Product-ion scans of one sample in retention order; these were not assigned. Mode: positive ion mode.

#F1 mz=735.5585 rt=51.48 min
124.999 -> I=3
184.073 -> I=100
185.076 -> I=33
186.077 -> I=25
187.080 -> I=3

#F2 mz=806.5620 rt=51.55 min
184.062 -> I=21
622.623 -> I=7
623.605 -> I=13
746.584 -> I=20
747.526 -> I=100

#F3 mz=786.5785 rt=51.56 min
124.999 -> I=4
184.073 -> I=100
185.076 -> I=40
186.077 -> I=42
187.081 -> I=9

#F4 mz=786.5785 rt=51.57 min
183.989 -> I=100
185.062 -> I=53
186.060 -> I=68
187.086 -> I=18
188.104 -> I=8
481.387 -> I=3
497.593 -> I=2
500.422 -> I=3
502.129 -> I=2
528.508 -> I=5
529.370 -> I=3
603.743 -> I=4
645.674 -> I=9
649.801 -> I=4
662.515 -> I=2
743.564 -> I=11

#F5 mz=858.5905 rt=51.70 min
183.979 -> I=50
207.997 -> I=14
526.475 -> I=3
651.601 -> I=21
673.589 -> I=100
691.704 -> I=2
760.655 -> I=14
771.532 -> I=50

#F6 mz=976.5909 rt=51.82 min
273.221 -> I=4
326.030 -> I=5
419.375 -> I=4
426.112 -> I=4
502.365 -> I=4
586.249 -> I=3
609.736 -> I=5
627.804 -> I=4
645.648 -> I=3
652.624 -> I=4
669.677 -> I=3
690.185 -> I=6
708.748 -> I=5
716.749 -> I=5
736.513 -> I=7
762.497 -> I=3
782.646 -> I=100
783.770 -> I=4
877.610 -> I=3
913.797 -> I=3
916.598 -> I=6
918.691 -> I=5
924.639 -> I=4
931.626 -> I=5
932.725 -> I=4
933.569 -> I=4
957.894 -> I=8
959.653 -> I=6

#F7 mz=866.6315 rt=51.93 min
184.095 -> I=5
244.166 -> I=10
312.291 -> I=4
402.420 -> I=3
409.365 -> I=3
446.215 -> I=3
482.426 -> I=6
566.374 -> I=6
570.624 -> I=7
629.127 -> I=6
632.716 -> I=7
661.244 -> I=4
681.673 -> I=9
683.451 -> I=100
684.355 -> I=11
720.740 -> I=3
722.917 -> I=7
725.618 -> I=17
772.510 -> I=4
784.506 -> I=4
807.487 -> I=97
808.704 -> I=97
809.557 -> I=5
819.559 -> I=3
832.022 -> I=5
834.583 -> I=6
848.647 -> I=24
849.760 -> I=5

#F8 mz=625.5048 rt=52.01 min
143.057 -> I=12
145.000 -> I=11
155.089 -> I=9
157.077 -> I=10
159.052 -> I=11
169.121 -> I=8
171.045 -> I=14
172.040 -> I=10
173.063 -> I=10
183.022 -> I=12
185.049 -> I=11
186.170 -> I=9
197.029 -> I=9
199.087 -> I=10
200.149 -> I=9
201.066 -> I=12
202.127 -> I=9
211.058 -> I=10
212.112 -> I=9
213.059 -> I=11
214.064 -> I=9
239.155 -> I=16
240.208 -> I=16
313.218 -> I=66
314.219 -> I=100
315.236 -> I=42
368.183 -> I=19
369.230 -> I=11

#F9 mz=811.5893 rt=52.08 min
124.999 -> I=4
184.073 -> I=100
185.076 -> I=31
186.077 -> I=21
187.081 -> I=2

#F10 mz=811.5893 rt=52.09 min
184.006 -> I=100
184.979 -> I=39
186.000 -> I=29
187.051 -> I=4
713.501 -> I=20

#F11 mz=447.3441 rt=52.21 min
99.137 -> I=5
141.080 -> I=48
149.074 -> I=3
219.156 -> I=2
287.777 -> I=2
289.188 -> I=100
307.195 -> I=27
430.465 -> I=4
431.093 -> I=6

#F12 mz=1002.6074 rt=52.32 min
233.293 -> I=83
349.108 -> I=41
350.681 -> I=36
360.015 -> I=29
374.099 -> I=33
400.216 -> I=25
414.124 -> I=29
423.127 -> I=35
556.280 -> I=22
581.539 -> I=36
703.375 -> I=17
771.232 -> I=20
861.530 -> I=41
965.903 -> I=62
984.075 -> I=22
984.805 -> I=100

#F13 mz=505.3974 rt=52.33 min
171.037 -> I=68
400.132 -> I=31
407.368 -> I=100
446.352 -> I=87

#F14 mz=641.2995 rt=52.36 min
249.256 -> I=3
267.240 -> I=51
340.019 -> I=19
624.141 -> I=100

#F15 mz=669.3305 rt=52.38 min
164.187 -> I=19
310.345 -> I=29
311.183 -> I=26
326.383 -> I=39
385.168 -> I=21
388.479 -> I=25
405.219 -> I=39
451.381 -> I=28
452.460 -> I=34
479.153 -> I=30
484.510 -> I=51
508.225 -> I=31
518.521 -> I=33
528.520 -> I=77
536.612 -> I=20
591.234 -> I=30
605.561 -> I=30
606.656 -> I=21
612.923 -> I=35
613.738 -> I=22
623.525 -> I=33
624.354 -> I=93
627.077 -> I=33
632.715 -> I=20
634.490 -> I=45
650.087 -> I=27
651.831 -> I=100
652.761 -> I=70

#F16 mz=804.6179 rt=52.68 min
105.018 -> I=3
107.088 -> I=3
146.981 -> I=57
165.083 -> I=3
184.073 -> I=41
205.243 -> I=4
221.067 -> I=5
313.271 -> I=10
364.426 -> I=3
420.294 -> I=3
489.244 -> I=6
503.836 -> I=3
599.499 -> I=16
602.124 -> I=4
621.482 -> I=100
624.838 -> I=3
745.477 -> I=11
749.386 -> I=4
804.630 -> I=89

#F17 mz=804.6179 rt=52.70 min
184.121 -> I=6
198.038 -> I=6
306.960 -> I=6
312.257 -> I=14
325.183 -> I=5
412.088 -> I=16
422.377 -> I=10
444.378 -> I=10
518.376 -> I=9
548.807 -> I=19
636.933 -> I=10
663.686 -> I=29
706.433 -> I=15
723.155 -> I=11
724.374 -> I=12
745.570 -> I=100
749.555 -> I=20
786.737 -> I=30
789.276 -> I=7

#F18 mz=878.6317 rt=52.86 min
244.111 -> I=12
447.430 -> I=12
508.453 -> I=13
518.780 -> I=23
624.687 -> I=13
639.619 -> I=11
640.534 -> I=19
651.634 -> I=72
657.615 -> I=12
669.288 -> I=11
679.644 -> I=18
693.565 -> I=39
716.608 -> I=12
737.551 -> I=32
746.577 -> I=23
747.630 -> I=12
760.624 -> I=11
764.432 -> I=21
780.701 -> I=12
791.401 -> I=42
815.691 -> I=17
818.609 -> I=96
820.066 -> I=11
820.836 -> I=34
833.770 -> I=17
848.435 -> I=20
860.736 -> I=100
861.818 -> I=49

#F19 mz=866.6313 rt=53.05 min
376.168 -> I=11
384.323 -> I=14
430.664 -> I=18
478.269 -> I=13
497.504 -> I=16
506.364 -> I=20
530.184 -> I=11
580.503 -> I=21
582.327 -> I=20
610.270 -> I=14
613.526 -> I=10
627.737 -> I=9
638.474 -> I=24
648.521 -> I=42
653.358 -> I=14
666.152 -> I=9
679.537 -> I=10
681.566 -> I=18
682.554 -> I=17
683.561 -> I=100
684.619 -> I=11
725.539 -> I=10
781.215 -> I=14
798.632 -> I=13
806.821 -> I=24
807.494 -> I=53
808.483 -> I=32
848.805 -> I=44

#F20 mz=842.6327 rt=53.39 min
184.005 -> I=12
260.180 -> I=7
264.971 -> I=5
457.246 -> I=6
491.474 -> I=9
502.377 -> I=5
582.628 -> I=6
585.745 -> I=9
643.642 -> I=9
655.401 -> I=9
656.653 -> I=29
657.506 -> I=100
658.198 -> I=11
659.462 -> I=11
685.370 -> I=5
701.709 -> I=19
707.746 -> I=18
719.454 -> I=11
741.806 -> I=5
744.605 -> I=10
755.646 -> I=14
780.647 -> I=8
782.485 -> I=7
783.621 -> I=31
784.555 -> I=21
799.669 -> I=17
824.730 -> I=16
825.738 -> I=10

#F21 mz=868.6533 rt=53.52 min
232.097 -> I=7
234.960 -> I=12
240.195 -> I=7
287.129 -> I=7
352.183 -> I=9
484.297 -> I=13
528.244 -> I=22
557.531 -> I=8
564.185 -> I=7
577.664 -> I=16
584.307 -> I=17
602.474 -> I=15
683.990 -> I=9
713.872 -> I=11
725.600 -> I=7
727.662 -> I=100
770.645 -> I=28
780.906 -> I=16
786.559 -> I=8
798.496 -> I=9
808.797 -> I=7
809.507 -> I=42
810.575 -> I=42
811.836 -> I=10
812.586 -> I=7
826.756 -> I=8
849.719 -> I=7
850.673 -> I=19

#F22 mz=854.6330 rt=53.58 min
184.212 -> I=12
248.225 -> I=13
282.194 -> I=7
311.371 -> I=16
325.020 -> I=9
387.344 -> I=12
434.275 -> I=19
469.299 -> I=13
494.435 -> I=15
501.131 -> I=14
513.273 -> I=13
572.269 -> I=22
636.351 -> I=44
639.721 -> I=9
649.751 -> I=10
671.035 -> I=50
679.453 -> I=16
691.431 -> I=16
708.514 -> I=11
727.656 -> I=10
756.655 -> I=100
767.681 -> I=18
774.433 -> I=24
794.595 -> I=12
795.592 -> I=80
797.635 -> I=14
836.712 -> I=63
837.620 -> I=64

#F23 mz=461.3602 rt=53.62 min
98.917 -> I=5
113.102 -> I=4
135.082 -> I=16
137.086 -> I=14
141.010 -> I=7
154.913 -> I=26
165.100 -> I=11
233.202 -> I=39
265.209 -> I=7
285.213 -> I=12
289.118 -> I=100
307.209 -> I=26
339.127 -> I=37
341.182 -> I=12
347.394 -> I=5
352.157 -> I=20
364.196 -> I=14
390.306 -> I=16
399.670 -> I=14
405.458 -> I=35
419.294 -> I=13
425.506 -> I=12
442.447 -> I=18
444.332 -> I=29

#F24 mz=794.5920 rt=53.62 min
146.981 -> I=14
184.073 -> I=100
185.076 -> I=18
186.077 -> I=8
589.517 -> I=5
611.500 -> I=15
653.540 -> I=9
735.493 -> I=7

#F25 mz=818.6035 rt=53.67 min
183.959 -> I=66
635.450 -> I=18
677.605 -> I=3
759.506 -> I=100
760.272 -> I=2

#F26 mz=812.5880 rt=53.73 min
95.085 -> I=3
109.101 -> I=3
120.966 -> I=43
121.100 -> I=3
125.000 -> I=5
146.981 -> I=15
164.008 -> I=46
184.073 -> I=100
185.076 -> I=32
186.077 -> I=33
187.080 -> I=4
207.997 -> I=51
209.002 -> I=7
210.001 -> I=7
262.051 -> I=3
341.304 -> I=7
462.275 -> I=3
573.487 -> I=5
607.556 -> I=12
629.546 -> I=24
631.505 -> I=12
651.531 -> I=25
673.512 -> I=76
691.527 -> I=6
697.476 -> I=3
716.460 -> I=58
755.499 -> I=9
771.491 -> I=11

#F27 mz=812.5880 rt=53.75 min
184.051 -> I=10
186.061 -> I=2
207.928 -> I=2
403.269 -> I=3
411.287 -> I=6
454.345 -> I=3
463.446 -> I=8
521.154 -> I=6
528.248 -> I=3
607.650 -> I=3
629.691 -> I=11
631.779 -> I=8
652.546 -> I=2
672.598 -> I=5
673.591 -> I=84
674.526 -> I=25
690.479 -> I=6
691.753 -> I=2
714.553 -> I=4
716.665 -> I=38
717.462 -> I=5
755.647 -> I=53
756.651 -> I=5
771.474 -> I=100
796.546 -> I=5

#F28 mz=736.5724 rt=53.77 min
184.029 -> I=100
185.020 -> I=30
186.070 -> I=11
498.435 -> I=3

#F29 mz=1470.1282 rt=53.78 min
734.812 -> I=100
735.649 -> I=98
736.562 -> I=30
737.562 -> I=3
748.618 -> I=12
749.595 -> I=16
750.588 -> I=6
917.610 -> I=4
918.667 -> I=7
919.649 -> I=3
1410.096 -> I=4
1411.081 -> I=3

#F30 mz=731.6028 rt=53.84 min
164.126 -> I=2
214.904 -> I=8
267.279 -> I=41
268.284 -> I=40
576.349 -> I=7
645.182 -> I=6
661.211 -> I=16
689.221 -> I=6
713.474 -> I=5
731.599 -> I=100

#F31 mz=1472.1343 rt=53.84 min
125.000 -> I=5
184.073 -> I=100
185.077 -> I=21
186.077 -> I=11

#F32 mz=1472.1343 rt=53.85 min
734.716 -> I=22
735.790 -> I=43
736.802 -> I=66
737.636 -> I=100
738.544 -> I=48
750.929 -> I=9
751.698 -> I=53
774.820 -> I=3
918.879 -> I=12
920.757 -> I=15
1057.764 -> I=4
1421.921 -> I=25
1422.764 -> I=15

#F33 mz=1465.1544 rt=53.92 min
713.716 -> I=7
730.942 -> I=4
731.765 -> I=62
733.495 -> I=6
734.634 -> I=74
748.761 -> I=3
917.730 -> I=100
1282.074 -> I=6
1440.740 -> I=8

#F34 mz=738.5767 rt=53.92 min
124.999 -> I=8
127.004 -> I=3
184.073 -> I=100
185.076 -> I=43
186.077 -> I=45
187.081 -> I=9

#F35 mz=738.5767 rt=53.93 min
183.945 -> I=100
185.000 -> I=58
186.031 -> I=41
187.044 -> I=10
445.206 -> I=2
480.338 -> I=2
498.504 -> I=3

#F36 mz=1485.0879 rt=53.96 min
514.103 -> I=7
734.759 -> I=99
735.600 -> I=100
736.594 -> I=65
737.709 -> I=66
750.735 -> I=40
753.812 -> I=35
754.641 -> I=36
799.723 -> I=4
1218.243 -> I=10
1225.338 -> I=12
1241.166 -> I=6
1254.418 -> I=11
1469.423 -> I=37

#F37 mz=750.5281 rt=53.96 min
266.268 -> I=3
267.244 -> I=4
364.239 -> I=78
365.252 -> I=100
366.274 -> I=46
385.259 -> I=18
386.223 -> I=33
387.245 -> I=29
609.665 -> I=6
731.559 -> I=5
732.608 -> I=38

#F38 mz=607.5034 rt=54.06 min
151.154 -> I=4
180.998 -> I=8
195.079 -> I=6
211.241 -> I=4
221.017 -> I=4
261.221 -> I=7
267.303 -> I=11
279.272 -> I=100
341.302 -> I=8
391.339 -> I=5
397.268 -> I=8
407.433 -> I=7
468.683 -> I=8
481.755 -> I=3
551.346 -> I=6
589.673 -> I=8

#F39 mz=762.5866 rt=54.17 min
184.023 -> I=100
184.987 -> I=27
185.979 -> I=10

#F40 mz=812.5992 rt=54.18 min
183.988 -> I=100
185.017 -> I=25
186.099 -> I=10
497.528 -> I=3
498.380 -> I=2
627.602 -> I=2
714.460 -> I=3

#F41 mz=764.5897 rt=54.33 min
124.999 -> I=3
184.073 -> I=100
185.076 -> I=44
186.077 -> I=45
187.081 -> I=10

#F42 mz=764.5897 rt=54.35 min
184.004 -> I=100
185.085 -> I=79
186.067 -> I=57
187.059 -> I=13
322.234 -> I=3
499.423 -> I=4
623.552 -> I=5
637.057 -> I=7
721.716 -> I=4

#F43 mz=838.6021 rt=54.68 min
184.010 -> I=91
184.997 -> I=30
186.087 -> I=27
187.126 -> I=5
627.722 -> I=4
652.727 -> I=18
653.671 -> I=100
740.850 -> I=8

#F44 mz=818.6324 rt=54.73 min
234.085 -> I=4
554.599 -> I=3
577.521 -> I=5
633.699 -> I=5
653.556 -> I=5
677.647 -> I=100
720.427 -> I=18
759.897 -> I=9
800.565 -> I=5

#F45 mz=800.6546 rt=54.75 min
198.110 -> I=36
620.667 -> I=7
659.755 -> I=20
674.455 -> I=6
676.668 -> I=19
702.638 -> I=4
740.423 -> I=9
741.551 -> I=21
757.365 -> I=26
782.803 -> I=100
783.685 -> I=6

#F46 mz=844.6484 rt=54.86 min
184.138 -> I=15
241.036 -> I=9
283.303 -> I=14
287.184 -> I=7
303.302 -> I=5
305.308 -> I=6
323.351 -> I=6
342.279 -> I=22
460.373 -> I=13
491.288 -> I=22
525.195 -> I=22
531.681 -> I=20
562.386 -> I=13
638.639 -> I=11
654.036 -> I=14
659.518 -> I=8
702.690 -> I=9
703.699 -> I=100
714.628 -> I=14
725.300 -> I=6
759.621 -> I=34
784.552 -> I=11
785.480 -> I=29
786.678 -> I=77
801.528 -> I=42
826.586 -> I=66
827.319 -> I=13
844.650 -> I=83

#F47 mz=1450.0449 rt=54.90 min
314.110 -> I=3
361.439 -> I=4
362.329 -> I=4
364.233 -> I=22
365.257 -> I=22
366.287 -> I=6
484.378 -> I=3
583.570 -> I=4
584.652 -> I=20
585.539 -> I=9
628.459 -> I=3
664.960 -> I=2
706.560 -> I=5
707.593 -> I=4
708.878 -> I=5
722.846 -> I=4
724.559 -> I=87
725.537 -> I=100
726.604 -> I=50
760.598 -> I=4
946.579 -> I=5
947.903 -> I=14
948.922 -> I=17

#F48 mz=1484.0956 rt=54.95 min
551.592 -> I=6
553.584 -> I=3
606.840 -> I=4
693.436 -> I=2
734.567 -> I=17
735.730 -> I=22
736.463 -> I=4
748.456 -> I=9
749.595 -> I=14
750.688 -> I=9
760.647 -> I=100
761.560 -> I=3
764.845 -> I=5
790.634 -> I=4
792.630 -> I=4
932.755 -> I=7
1200.907 -> I=4
1342.747 -> I=5
1420.789 -> I=5
1464.985 -> I=4

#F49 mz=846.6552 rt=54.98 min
185.090 -> I=9
194.971 -> I=9
341.952 -> I=12
390.312 -> I=7
454.288 -> I=32
525.578 -> I=31
537.580 -> I=17
542.586 -> I=32
547.962 -> I=23
556.199 -> I=36
605.355 -> I=20
608.236 -> I=30
620.599 -> I=21
627.675 -> I=100
635.555 -> I=14
638.222 -> I=7
655.464 -> I=33
661.675 -> I=25
705.950 -> I=27
721.441 -> I=53
734.588 -> I=37
735.756 -> I=22
750.660 -> I=9
786.871 -> I=9
787.591 -> I=100
790.633 -> I=8
828.919 -> I=73

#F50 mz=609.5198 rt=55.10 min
126.976 -> I=8
135.043 -> I=15
149.119 -> I=8
173.025 -> I=8
201.139 -> I=18
203.260 -> I=23
213.112 -> I=48
245.092 -> I=22
273.134 -> I=18
281.273 -> I=53
283.120 -> I=14
285.112 -> I=15
291.290 -> I=32
297.044 -> I=25
305.278 -> I=56
323.194 -> I=9
325.060 -> I=19
356.924 -> I=17
385.449 -> I=12
401.387 -> I=19
423.948 -> I=26
425.369 -> I=28
483.516 -> I=32
507.591 -> I=21
539.576 -> I=13
573.457 -> I=24
579.702 -> I=13
591.514 -> I=100

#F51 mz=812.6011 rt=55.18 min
184.017 -> I=100
185.006 -> I=27
186.022 -> I=10

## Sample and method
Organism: Mus musculus
Acquired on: LTQ Orbitrap Velos
Preparation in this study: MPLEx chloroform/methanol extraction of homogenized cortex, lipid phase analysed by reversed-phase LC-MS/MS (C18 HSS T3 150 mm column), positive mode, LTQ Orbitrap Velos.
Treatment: West Nile virus E218A mutant
Extract: MPLEx chloroform/methanol, lipid phase
Time: 1 days
Material: brain cortex
Method: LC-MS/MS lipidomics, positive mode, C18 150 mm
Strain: C57BL/6J
Project: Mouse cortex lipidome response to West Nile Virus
